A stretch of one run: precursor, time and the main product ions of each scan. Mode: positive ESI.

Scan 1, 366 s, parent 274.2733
• 274.2723	9999
• 184.0739	3247
• 256.2640	2048
• 202.0872	1359
• 156.0779	1260
• 106.0832	725
• 188.0694	446
• 229.0951	442
• 159.0906	431
• 230.2461	389
• 210.9187	357
• 148.9364	343
• 257.2654	325
• 203.0866	294
• 168.0744	283
• 240.0595	279
• 184.1481	272
• 231.0899	262
• 99.9890	248
• 140.1446	248
• 194.0645	244
• 212.9448	240
• 223.0583	240

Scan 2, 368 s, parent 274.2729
• 274.2725	9999
• 256.2621	1582
• 184.0743	1125
• 106.0835	482
• 230.2442	450
• 202.0842	424
• 102.0891	309
• 257.2635	234
• 156.0766	228
• 168.0808	132
• 212.2354	127
• 129.0621	109
• 185.0826	105
• 205.9147	105
• 202.9619	103
• 212.0711	89
• 194.0608	85
• 159.0948	83
• 118.0634	80
• 228.9336	80
• 213.1642	79
• 151.0458	77
• 125.0960	75
• 149.0258	73
• 197.1298	73
• 224.9971	72
• 240.0570	72
• 223.0436	69

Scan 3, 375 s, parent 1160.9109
• 245.1119	9999
• 274.0899	5986
• 653.3589	2802
• 204.0879	2683
• 292.1017	2683
• 495.1762	1577
• 657.2388	1380
• 246.1127	1338
• 167.0318	1226
• 583.3218	1226
• 275.0942	1156
• 366.1449	1107
• 256.0838	1023
• 454.1566	967
• 658.2268	946
• 827.4286	939
• 229.1541	925
• 293.1030	876
• 314.0874	827
• 367.1472	778
• 373.1660	757
• 230.1122	750
• 215.1416	715
• 644.0081	701
• 344.1851	687
• 1152.1317	652
• 829.4369	644
• 205.0811	630
• 1023.7272	596
• 356.1668	589
• 244.1203	568
• 455.2570	568
• 504.2808	568
• 1145.1163	568
• 1130.3845	554
• 868.2918	539

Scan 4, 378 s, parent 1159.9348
• 245.1105	9999
• 274.0883	9130
• 292.1032	4348
• 204.0862	2939
• 654.3627	2788
• 653.3669	2639
• 495.1797	2308
• 246.1164	1514
• 828.4272	1446
• 275.0898	1439
• 827.4415	1327
• 454.1514	1244
• 583.3186	1094
• 366.1298	1064
• 186.0753	1034
• 373.1704	1027
• 635.3432	989
• 657.2374	937
• 496.1952	877
• 293.1087	825
• 476.1295	825
• 205.0878	742
• 256.0881	735
• 1156.4822	727
• 948.2976	720
• 1047.5785	720
• 436.1389	704
• 961.5893	644
• 296.1920	630
• 1032.0349	630
• 584.3063	622
• 147.0786	607
• 784.9999	600
• 342.1786	592
• 345.1877	585
• 878.3670	562

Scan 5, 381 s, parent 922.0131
• 922.0155	9999
• 274.0895	4130
• 229.1510	2790
• 204.0819	2450
• 292.1033	2169
• 120.0780	1771
• 186.0735	1664
• 245.1102	1423
• 230.1049	1241
• 244.1231	1076
• 197.0434	969
• 440.2527	969
• 121.0265	960
• 367.1497	886
• 284.1190	811
• 116.0684	762
• 173.1294	704
• 300.1900	704
• 889.3536	695
• 465.1947	671
• 684.0641	671
• 130.1021	654
• 323.1091	637
• 175.0726	629
• 231.1001	629
• 551.2423	629
• 166.0461	621
• 316.1959	612
• 454.9580	612
• 144.0633	604
• 191.9952	604
• 208.0734	604
• 637.0447	604
• 323.1602	588
• 472.2245	588
• 669.2733	588

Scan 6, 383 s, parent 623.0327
• 623.0314	9999
• 540.0051	9846
• 477.9893	3806
• 558.0157	3683
• 393.9676	2669
• 475.9922	2286
• 413.9757	1979
• 455.9859	1933
• 415.9713	1362
• 331.9527	1317
• 541.0058	1223
• 289.9415	810
• 351.9577	720
• 457.9846	502
• 290.9233	481
• 373.9630	481
• 371.9702	458
• 395.9652	444
• 333.9486	439
• 476.9975	430
• 353.9558	428
• 478.9844	399
• 287.9464	397
• 416.9744	384
• 329.9563	374
• 291.9390	370
• 559.0253	357
• 354.9386	355
• 269.9361	353

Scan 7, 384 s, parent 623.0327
• 540.0065	9999
• 623.0333	9443
• 558.0159	3744
• 477.9900	3620
• 475.9944	2582
• 393.9679	2231
• 455.9872	2060
• 413.9751	1706
• 415.9727	1621
• 331.9536	1131
• 541.0087	1028
• 351.9590	996
• 457.9809	827
• 269.9350	672
• 559.0151	614
• 333.9476	605
• 353.9529	571
• 311.9467	558
• 289.9414	517
• 395.9637	509
• 391.9712	488
• 291.9398	451
• 125.9881	446
• 478.9841	403
• 329.9580	401
• 373.9620	382
• 245.9343	363
• 394.9790	348
• 456.9877	343
• 494.0106	326
• 416.9562	324
• 411.9839	315

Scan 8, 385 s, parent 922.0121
• 922.0104	9999
• 274.0905	2315
• 293.1028	1176
• 292.0942	1072
• 229.1518	1043
• 238.0654	1006
• 366.1367	880
• 789.9930	873
• 263.1483	814
• 212.0986	784
• 204.0924	710
• 244.1264	695
• 186.0714	688
• 245.1112	673
• 495.1832	659
• 510.9648	643
• 620.3488	643
• 176.0699	636
• 342.1786	636
• 455.1741	629
• 166.0458	577
• 226.1134	577
• 655.2633	569
• 168.0669	562
• 331.1625	562
• 183.1414	547
• 251.1194	547
• 428.1628	540
• 168.0201	525
• 726.2118	525
• 120.0828	518
• 305.1431	518
• 126.0532	510
• 427.1706	510
• 781.2403	510
• 147.0728	503

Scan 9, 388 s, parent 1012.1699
• 274.0925	9999
• 245.1137	8261
• 292.1040	5014
• 204.0850	2387
• 495.1765	1803
• 373.1708	1708
• 275.0972	1609
• 827.4341	1559
• 186.0771	1119
• 293.1018	1014
• 584.3299	854
• 583.3219	749
• 828.4376	734
• 197.0435	724
• 246.1103	689
• 360.1863	679
• 256.0786	640
• 366.1360	589
• 310.1087	584
• 179.0340	549
• 728.0737	500
• 276.0893	485
• 167.0308	475
• 344.1786	464
• 214.0759	439
• 948.3334	439
• 455.2594	424
• 121.0822	420
• 456.2692	420
• 657.2323	415
• 367.1543	399
• 205.0876	395
• 440.2429	384
• 431.1991	375
• 308.1998	365
• 467.2523	365

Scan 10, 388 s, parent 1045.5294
• 274.0928	9999
• 344.1802	6367
• 292.1013	5341
• 204.0853	2605
• 345.1880	2362
• 583.3253	2267
• 495.1865	2076
• 926.4991	2069
• 167.0327	1533
• 293.1052	1460
• 275.0969	1144
• 227.1031	1086
• 366.1451	1042
• 245.1141	1034
• 179.0306	1020
• 232.0769	932
• 229.1528	910
• 927.5021	887
• 658.2329	880
• 208.0556	778
• 809.4272	748
• 290.0833	682
• 246.1251	675
• 256.0811	668
• 138.0530	653
• 657.2318	653
• 437.2038	587
• 440.2487	587
• 584.3356	579
• 689.5665	579
• 367.1386	572
• 638.3013	543
• 834.4653	543
• 186.0731	536
• 198.0480	528
• 237.0253	528

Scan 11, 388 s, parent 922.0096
• 922.0031	9999
• 274.0872	2922
• 245.1086	1970
• 186.0737	1229
• 229.1570	1142
• 126.0544	1064
• 230.1068	985
• 256.0795	953
• 360.1939	804
• 189.0818	796
• 292.0996	749
• 196.0638	725
• 226.1156	717
• 688.3307	693
• 212.0956	685
• 188.0965	677
• 366.1368	669
• 461.6614	662
• 227.1067	638
• 168.0575	615
• 100.9515	599
• 551.7565	583
• 614.2779	575
• 217.0793	567
• 555.2824	567
• 163.0714	559
• 481.1627	552
• 287.1825	544
• 411.0619	544
• 127.0405	536
• 916.3962	528

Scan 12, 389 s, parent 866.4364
• 274.0921	9999
• 245.1119	6508
• 292.1031	3620
• 204.0848	2842
• 583.3205	1672
• 653.3638	1516
• 197.0426	1490
• 340.1593	1313
• 186.0749	1153
• 167.0311	1116
• 584.3293	1112
• 344.1835	1054
• 275.0940	1013
• 827.4352	939
• 342.1826	844
• 525.2419	655
• 828.4293	626
• 179.0342	614
• 638.3528	609
• 229.1493	601
• 455.2690	552
• 626.3688	543
• 472.2800	539
• 453.2449	515
• 486.2577	511
• 205.0896	507
• 215.1339	498
• 247.1230	494
• 526.2261	490
• 638.3122	490
• 654.3666	482
• 144.0631	474
• 246.1196	441
• 276.0990	437
• 214.0720	428
• 154.0477	424

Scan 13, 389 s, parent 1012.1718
• 274.0910	9999
• 245.1136	9189
• 292.1031	4167
• 204.0851	2729
• 827.4298	2422
• 275.0929	1913
• 583.3248	1683
• 584.3254	1359
• 246.1217	1225
• 167.0350	1057
• 293.1025	951
• 828.4246	917
• 256.0794	912
• 344.1859	833
• 186.0754	794
• 472.2947	677
• 865.4731	671
• 168.0641	660
• 355.1591	660
• 495.1856	649
• 366.1486	559
• 294.1132	554
• 360.1864	537
• 373.1729	526
• 495.1470	503
• 585.3491	503
• 250.0984	464
• 414.1871	464
• 455.2666	447
• 459.2625	442
• 130.0496	436
• 245.0696	436
• 274.0401	436
• 948.3312	436
• 560.1400	431
• 265.1631	408

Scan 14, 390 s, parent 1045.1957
• 274.0903	9999
• 344.1798	5541
• 292.1016	4392
• 204.0828	2654
• 275.0986	2218
• 926.4940	1739
• 927.5084	1704
• 583.3337	1649
• 495.1902	1465
• 227.1035	1321
• 256.0803	1147
• 186.0776	1046
• 366.1367	1046
• 197.0439	933
• 293.1056	914
• 472.2370	903
• 138.0517	711
• 345.1893	693
• 245.1189	669
• 167.0349	657
• 326.2025	610
• 455.2154	610
• 586.3342	556
• 1026.5806	556
• 310.1060	550
• 155.1161	520
• 583.5347	514
• 585.3152	508
• 496.1761	502
• 973.3011	496
• 851.3724	478
• 294.1050	460
• 179.0292	454
• 209.0558	448
• 584.3353	442
• 949.3365	442

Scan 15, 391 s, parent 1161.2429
• 245.1124	9999
• 274.0880	7856
• 204.0854	4475
• 292.1047	3916
• 495.1812	2534
• 583.3182	2347
• 827.4504	1909
• 275.0948	1771
• 246.1114	1560
• 653.3485	1560
• 186.0748	1471
• 653.3791	1373
• 654.3736	1243
• 126.0561	991
• 215.1378	910
• 828.4459	893
• 948.3351	893
• 1145.6641	877
• 625.3609	845
• 657.2548	845
• 373.1679	820
• 657.2097	756
• 179.0359	731
• 846.7710	723
• 1043.4830	707
• 949.7296	690
• 1064.9469	690
• 293.1063	682
• 994.9623	682
• 197.0329	674
• 122.0370	641
• 175.0427	641
• 584.3478	641
• 679.2339	641
• 937.2246	641
• 1032.5637	617

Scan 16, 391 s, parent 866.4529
• 274.0908	9999
• 245.1116	7987
• 292.1013	3557
• 204.0874	2605
• 583.3283	1806
• 344.1772	1568
• 366.1339	1557
• 215.0585	1517
• 653.3533	1512
• 179.0324	1438
• 197.0420	1354
• 256.0750	1348
• 244.1257	1341
• 275.0945	1302
• 635.3395	1291
• 167.0333	1036
• 584.3110	991
• 226.1185	900
• 345.1832	900
• 827.4245	866
• 230.1125	821
• 154.0500	793
• 246.1142	770
• 229.1563	759
• 342.1815	702
• 453.2441	696
• 828.4435	657
• 227.0993	651
• 168.0592	646
• 636.3365	617
• 654.3623	617
• 454.1617	612
• 411.2451	572
• 829.4548	572
• 126.0502	527
• 343.2024	527

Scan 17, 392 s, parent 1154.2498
• 245.1123	9999
• 274.0906	6332
• 204.0848	4211
• 292.1004	2988
• 583.3203	2817
• 653.3605	2571
• 495.1786	2411
• 827.4216	2352
• 246.1138	1794
• 657.2387	1451
• 186.0757	1238
• 828.4199	1147
• 373.1695	1126
• 584.3277	988
• 654.3535	953
• 486.2587	668
• 455.2603	616
• 948.3370	581
• 275.0939	563
• 585.3307	543
• 256.0761	487
• 496.1793	475
• 926.5050	446
• 658.2458	443
• 366.1258	437
• 355.1605	434
• 205.0897	428
• 635.3531	410
• 682.3879	408
• 167.0322	370
• 138.0522	349
• 1056.8551	334
• 293.1061	326
• 533.2573	326
• 206.0930	319
• 593.2240	305

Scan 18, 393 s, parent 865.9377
• 245.1127	9999
• 274.0903	9657
• 292.1010	5434
• 204.0878	4494
• 583.3199	2749
• 230.1131	1880
• 653.3624	1794
• 344.1826	1745
• 827.4287	1503
• 275.0893	1452
• 246.1156	1304
• 167.0334	1289
• 215.1389	1218
• 256.0801	1089
• 366.1363	1054
• 186.0750	1040
• 232.0839	1025
• 472.2869	1019
• 828.4347	1019
• 584.3352	1004
• 495.1760	954
• 455.2633	947
• 654.3757	862
• 227.1055	848
• 453.2446	819
• 635.3629	812
• 342.1764	805
• 126.0529	769
• 343.1939	769
• 620.3492	769
• 196.0619	762
• 215.0554	726
• 293.0985	726
• 229.1559	712
• 657.2384	705
• 226.0641	691

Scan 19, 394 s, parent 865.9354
• 245.1128	9999
• 274.0899	9755
• 204.0842	4148
• 292.1023	4148
• 583.3182	2705
• 167.0323	2690
• 256.0761	2624
• 344.1748	1990
• 653.3535	1909
• 275.0904	1725
• 197.0423	1451
• 227.1005	1444
• 229.1496	1385
• 246.1129	1157
• 126.0524	1127
• 186.0732	1091
• 584.3361	1083
• 585.3287	1039
• 179.0352	1024
• 293.1040	1024
• 238.0727	1009
• 360.1987	980
• 638.3388	965
• 472.2824	928
• 244.1334	914
• 215.0567	870
• 495.1866	847
• 588.1796	803
• 357.1899	788
• 486.2470	774
• 283.1311	737
• 453.2440	737
• 245.0758	729
• 308.1987	656
• 229.1229	648
• 827.4603	648

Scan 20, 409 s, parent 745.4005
• 215.1379	9999
• 525.2250	3703
• 283.1249	2157
• 594.3252	1755
• 411.1901	1722
• 639.3478	1651
• 638.3610	1348
• 229.1522	1069
• 526.2294	1042
• 610.3289	1036
• 537.2972	965
• 340.1594	958
• 480.2079	893
• 211.1395	875
• 216.1351	875
• 323.1328	875
• 209.1290	855
• 136.0669	803
• 226.1245	796
• 239.1458	777
• 316.1855	725
• 203.1021	699
• 481.2254	674
• 284.1338	628
• 308.1938	622
• 316.0802	615
• 498.2508	602
• 274.0860	589
• 549.2122	589
• 519.2890	576
• 199.0998	570
• 200.1336	570
• 245.1186	570
• 300.1751	563
• 622.0305	563
• 487.0614	544

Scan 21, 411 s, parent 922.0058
• 922.0091	9999
• 274.0926	1203
• 343.1999	1159
• 292.1060	887
• 244.1163	763
• 502.1266	763
• 440.2550	726
• 588.8994	660
• 684.3594	660
• 204.0884	638
• 919.3401	638
• 229.1566	616
• 667.5872	587
• 130.0890	572
• 608.2991	565
• 247.0941	558
• 203.1022	543
• 312.1763	536
• 822.5320	536
• 697.2840	528
• 308.1852	521
• 341.1779	521
• 596.3240	514
• 230.1090	506
• 837.6174	499
• 919.8644	492

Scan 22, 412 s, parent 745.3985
• 215.1378	9999
• 525.2300	5942
• 411.1853	2849
• 638.3395	2265
• 216.1393	1474
• 229.1537	1351
• 245.1106	1252
• 230.1128	1190
• 412.1908	1175
• 213.1246	1121
• 526.2294	1037
• 300.1535	952
• 497.2390	952
• 337.2120	937
• 409.2440	906
• 567.2888	860
• 283.1311	814
• 126.0218	806
• 593.2813	745
• 301.1539	722
• 480.2089	722
• 101.0594	707
• 558.0178	699
• 341.1691	660
• 537.3110	660
• 587.0234	660
• 132.0474	653
• 595.3666	653
• 274.0834	645
• 187.1072	637
• 481.2196	614
• 376.1895	591
• 179.0725	584
• 402.2217	568
• 482.2441	568
• 205.0849	561

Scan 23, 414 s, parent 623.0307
• 623.0314	9999
• 540.0058	9478
• 558.0178	4268
• 477.9892	3970
• 475.9942	2426
• 455.9857	2259
• 393.9680	2040
• 415.9717	1399
• 331.9518	1389
• 413.9763	1244
• 541.0122	1074
• 351.9591	827
• 289.9444	654
• 457.9811	574
• 353.9602	573
• 333.9478	491
• 291.9378	473
• 287.9464	432
• 395.9693	411
• 352.9451	410
• 391.9764	396

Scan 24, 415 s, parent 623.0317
• 540.0052	9999
• 623.0306	8839
• 558.0164	3472
• 477.9859	3395
• 393.9686	2648
• 455.9867	2472
• 475.9934	2139
• 415.9713	1650
• 413.9774	1429
• 331.9524	1377
• 541.0084	1267
• 351.9622	874
• 289.9425	662
• 457.9827	614
• 311.9447	584
• 478.9824	569
• 333.9476	541
• 353.9587	519
• 290.9271	514
• 391.9709	479
• 287.9446	462
• 349.9651	442
• 269.9336	437
• 395.9650	435
• 291.9386	414
• 204.9720	413
• 248.9776	408
• 332.9385	407
• 329.9579	400
• 559.0192	397
• 125.9871	383
• 476.9917	383
• 247.9286	365
• 267.9387	350
• 292.9195	345
• 411.9776	342

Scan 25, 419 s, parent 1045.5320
• 274.0907	9999
• 344.1778	8061
• 292.0996	5136
• 204.0839	3271
• 926.4977	2203
• 583.3230	2154
• 275.0966	1723
• 186.0737	1659
• 345.1820	1483
• 495.1923	1215
• 366.1332	1053
• 227.0999	1024
• 657.2272	984
• 245.1158	890
• 293.1089	813
• 256.0811	772
• 928.4976	772
• 472.2334	744
• 346.1892	727
• 167.0357	695
• 927.5125	695
• 215.0556	651
• 138.0510	630
• 865.4949	585
• 230.1109	536
• 197.0454	516
• 342.1766	500
• 205.0871	451
• 682.4147	447
• 182.0435	419
• 496.1890	419
• 126.0514	406
• 344.1358	386
• 168.0635	382
• 584.3185	382
• 144.0611	374

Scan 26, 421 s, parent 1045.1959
• 274.0917	9999
• 344.1792	5522
• 292.1010	5034
• 204.0861	2424
• 583.3228	2143
• 345.1833	1566
• 926.4889	1549
• 275.0929	1445
• 495.1784	1243
• 186.0754	1126
• 927.5021	1031
• 197.0391	962
• 167.0305	854
• 584.3313	832
• 256.0829	746
• 293.1033	686
• 496.1797	600
• 376.1864	582
• 454.1528	561
• 657.2335	526
• 227.0999	518
• 198.0521	492
• 366.1354	475
• 245.1144	440
• 366.1135	427
• 342.1797	406
• 228.0904	401
• 199.1112	392
• 1042.4476	388
• 344.1170	380
• 396.2924	380
• 247.1292	375
• 274.0301	371
• 559.3029	362
• 211.1458	358
• 495.1012	358

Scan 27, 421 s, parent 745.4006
• 215.1376	9999
• 411.1862	2785
• 525.2342	1943
• 526.2325	1744
• 638.3146	1611
• 216.1445	1489
• 638.3589	1279
• 316.1831	1196
• 283.1276	1085
• 230.1069	1035
• 255.1302	1019
• 341.1600	897
• 480.2101	880
• 300.1553	786
• 213.0796	770
• 412.1957	764
• 284.1248	748
• 409.2456	665
• 317.1975	631
• 427.2603	576
• 621.3229	570
• 308.1965	565
• 189.0865	543
• 426.2706	543
• 639.3484	537
• 322.1575	532
• 639.3069	526
• 296.1966	515
• 595.3367	515
• 620.3617	509
• 481.2417	493
• 408.2225	476
• 212.1007	454
• 213.1252	454
• 305.9999	443
• 340.1811	443

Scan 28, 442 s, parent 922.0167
• 922.0165	9999
• 274.0904	1019
• 344.1755	962
• 544.2692	873
• 241.0821	693
• 340.1697	693
• 230.1119	660
• 245.1147	660
• 677.1263	644
• 523.3240	620
• 780.7629	620
• 429.1295	595
• 268.9579	571
• 536.7047	571
• 126.0476	563
• 365.1676	547
• 840.3234	547

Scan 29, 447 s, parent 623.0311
• 623.0334	9999
• 540.0061	9958
• 477.9888	4877
• 558.0142	3504
• 393.9692	2899
• 475.9936	2117
• 455.9871	1954
• 331.9540	1676
• 415.9687	1388
• 541.0085	1363
• 413.9740	1288
• 351.9563	899
• 289.9412	880
• 457.9815	766
• 287.9492	708
• 311.9464	700
• 290.9263	630
• 559.0200	614
• 373.9616	588
• 291.9376	577
• 329.9567	504
• 309.9510	499
• 395.9648	465
• 353.9545	464
• 411.9780	462
• 125.9910	448
• 478.9865	444
• 245.9362	443
• 349.9713	426
• 333.9438	409
• 494.0015	398
• 414.9706	393
• 292.9259	360
• 274.9299	350
• 168.0017	344

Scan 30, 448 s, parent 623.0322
• 540.0062	9999
• 623.0328	8881
• 477.9885	3325
• 558.0172	3278
• 393.9698	2513
• 455.9867	2395
• 475.9945	2108
• 541.0092	1404
• 331.9508	1366
• 415.9719	1251
• 413.9759	1156
• 457.9853	969
• 351.9592	700
• 269.9395	621
• 353.9510	603
• 289.9434	602
• 311.9465	597
• 395.9643	521
• 287.9460	519
• 291.9395	519
• 352.9498	516
• 494.0031	447
• 290.9251	435
• 309.9473	430
• 333.9519	410
• 329.9592	388
• 204.9719	362
• 602.0289	351
• 267.9425	339
• 476.9988	339
• 125.9868	336

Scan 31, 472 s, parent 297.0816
• 283.0281	9999
• 266.9981	4685
• 284.0281	3435
• 225.0401	3042
• 285.0240	1905
• 268.9953	1550
• 281.0493	1377
• 267.9980	1310
• 226.0445	1183
• 265.0171	1056
• 266.9671	1030
• 246.0164	575
• 231.0222	555
• 223.0225	528
• 236.2140	528
• 157.0972	515
• 267.9622	495
• 205.0162	481
• 228.0247	481
• 237.9585	481
• 295.2277	481
• 282.0446	461
• 103.0517	454
• 266.0297	454

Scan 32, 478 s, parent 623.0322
• 623.0308	9999
• 540.0060	9889
• 477.9906	4224
• 558.0159	3120
• 393.9677	2704
• 455.9862	2406
• 331.9525	2087
• 475.9933	1794
• 413.9755	1453
• 415.9754	1424
• 541.0078	1197
• 289.9430	1117
• 351.9563	1053
• 457.9819	930
• 559.0157	627
• 353.9552	592
• 395.9675	586
• 291.9406	552
• 478.9873	524
• 269.9384	493
• 309.9512	491
• 287.9440	478
• 329.9587	470
• 391.9742	470
• 248.9798	469
• 333.9484	457
• 311.9464	448
• 416.9592	420
• 352.9409	399
• 290.9301	389
• 125.9893	375
• 349.9607	374
• 371.9669	354

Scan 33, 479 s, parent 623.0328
• 540.0049	9999
• 623.0320	9401
• 477.9893	4538
• 558.0166	3364
• 455.9847	2875
• 393.9700	2856
• 475.9916	2822
• 331.9536	2097
• 415.9719	2037
• 413.9789	1892
• 351.9601	1148
• 541.0131	943
• 457.9841	691
• 287.9477	675
• 290.9252	633
• 353.9527	605
• 289.9440	562
• 352.9458	549
• 333.9463	548
• 291.9364	546
• 349.9635	542
• 269.9380	538
• 329.9577	532
• 373.9625	527
• 248.9770	476
• 478.9925	464
• 395.9596	425
• 247.9307	395
• 311.9521	380
• 494.0057	362
• 125.9892	350
• 411.9800	350

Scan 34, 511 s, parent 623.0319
• 623.0317	9999
• 540.0049	8180
• 558.0156	3668
• 477.9884	3045
• 393.9718	2335
• 475.9933	1732
• 455.9865	1596
• 413.9738	1222
• 541.0095	1212
• 331.9511	1098
• 351.9584	1097
• 415.9698	898
• 289.9397	787
• 559.0179	603
• 457.9843	590
• 329.9587	577
• 333.9545	544
• 125.9897	521
• 287.9507	497
• 245.9359	480
• 353.9557	475
• 352.9393	467
• 478.9890	460
• 395.9664	441
• 274.9327	429
• 394.9701	365
• 414.9554	364
• 416.9579	364
• 309.9484	349
• 542.0095	328

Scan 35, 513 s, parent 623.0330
• 623.0316	9999
• 540.0062	9873
• 477.9895	4191
• 558.0176	3524
• 393.9693	2826
• 475.9902	2653
• 455.9874	2266
• 351.9609	1375
• 415.9744	1222
• 413.9762	1201
• 541.0100	1170
• 331.9542	964
• 289.9435	922
• 288.9328	716
• 559.0222	664
• 478.9881	655
• 353.9544	638
• 457.9829	627
• 329.9577	609
• 411.9804	513
• 371.9677	497
• 245.9347	476
• 248.9761	428
• 243.9365	412
• 349.9700	409
• 290.9243	388

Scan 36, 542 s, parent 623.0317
• 540.0079	9999
• 623.0316	8488
• 477.9905	3717
• 558.0176	3068
• 393.9687	2327
• 475.9933	2068
• 455.9863	2014
• 415.9702	1653
• 541.0081	1493
• 413.9775	1081
• 289.9424	968
• 331.9545	931
• 351.9598	724
• 269.9334	631
• 373.9653	581
• 287.9455	559
• 411.9798	477
• 559.0237	471
• 290.9255	469
• 395.9596	457
• 329.9552	451
• 352.9387	431
• 352.9593	398
• 333.9459	376
• 456.9895	373
• 457.9881	372
• 349.9651	363
• 309.9453	348
• 478.9904	344

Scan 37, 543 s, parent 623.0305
• 540.0066	9999
• 623.0321	9724
• 477.9901	4291
• 558.0160	3939
• 475.9922	2560
• 393.9690	2487
• 455.9851	2402
• 413.9759	1794
• 415.9730	1461
• 331.9539	1442
• 541.0095	1110
• 289.9426	1036
• 351.9621	960
• 291.9372	809
• 559.0211	722
• 457.9847	691
• 353.9572	631
• 476.9973	562
• 204.9715	527
• 125.9900	519
• 478.9879	474
• 373.9680	459
• 269.9373	436
• 349.9621	434
• 395.9697	396
• 186.9620	389
• 329.9539	342

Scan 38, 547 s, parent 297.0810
• 283.0297	9999
• 266.9939	3769
• 225.0415	2534
• 281.0498	1669
• 265.0211	1033
• 227.0418	882
• 284.0240	843
• 207.0294	722
• 268.9866	687
• 285.0272	527
• 250.1629	454
• 286.0184	441
• 266.0176	424
• 282.0590	406
• 99.0794	389
• 268.0021	389
• 95.0479	385
• 247.0105	359
• 235.1289	355
• 295.3199	346
• 221.0349	329
• 248.9876	316
• 218.0022	311
• 295.2208	311
• 152.1165	303
• 145.0980	298
• 217.1592	298
• 253.1535	298
• 197.1212	290

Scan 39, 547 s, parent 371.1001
• 285.0092	9999
• 299.0591	3569
• 286.0048	2313
• 167.0526	2136
• 268.9781	1850
• 287.0037	1792
• 368.4219	1725
• 303.0190	1666
• 369.4205	1256
• 266.9993	1248
• 269.9810	1079
• 281.0529	1072
• 283.0269	1035
• 357.0515	1013
• 369.2872	800
• 369.2552	720
• 169.0311	683
• 355.0656	683
• 267.1676	668
• 270.9804	609
• 304.0165	587
• 152.0917	514
• 354.2821	514
• 339.0348	499
• 229.0700	492

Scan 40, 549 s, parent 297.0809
• 283.0290	9999
• 266.9963	5288
• 225.0382	2383
• 284.0317	2142
• 265.0228	1372
• 285.0209	1357
• 281.0464	1244
• 250.1592	1199
• 226.0391	1131
• 268.9961	1018
• 267.9948	1003
• 137.1010	656
• 248.9867	633
• 255.2867	633
• 282.0516	633
• 119.0846	581
• 211.1944	573
• 163.0284	558
• 147.1108	550
• 250.9795	550
• 228.9867	543
• 123.0749	528
• 183.1152	528
• 119.9564	513
• 219.0733	505
• 282.2892	505

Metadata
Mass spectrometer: maXis
Method: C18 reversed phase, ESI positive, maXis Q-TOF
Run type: blank
Dataset: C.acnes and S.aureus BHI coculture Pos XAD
